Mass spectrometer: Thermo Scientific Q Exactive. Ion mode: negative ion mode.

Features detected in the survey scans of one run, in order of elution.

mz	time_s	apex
357.937	313	2.6e4
221.066	315	2.5e4
135.045	317	6.7e4
124.984	320	1.2e5
135.045	320	6.3e4
160.026	321	1.6e4
145.051	321	1.9e4
135.045	324	6.4e4
126.019	325	1.6e4
179.902	325	2.6e4
273.066	326	2.4e4
108.031	327	2.5e4
219.008	327	1.5e4
145.050	327	1.8e4
135.921	328	2.7e4
154.940	328	2.2e4
119.059	331	2.2e4
130.957	331	2.9e4
118.918	332	1.6e4
94.951	334	3.3e4
95.011	334	2.9e4
121.073	334	2.0e4
261.055	334	2.2e4
173.004	336	1.2e5
145.051	336	1.6e4
136.891	336	6.4e4
331.918	336	2.3e4
116.004	336	2.0e4
242.176	337	5.3e4
305.056	337	2.6e4
175.001	337	4.9e4
135.894	338	3.0e4
312.908	338	3.0e4
98.967	338	1.6e4
96.922	339	4.8e4
130.996	339	4.3e4
278.975	339	2.0e4
158.015	340	2.1e4
227.023	340	1.6e4
97.965	340	5.6e4
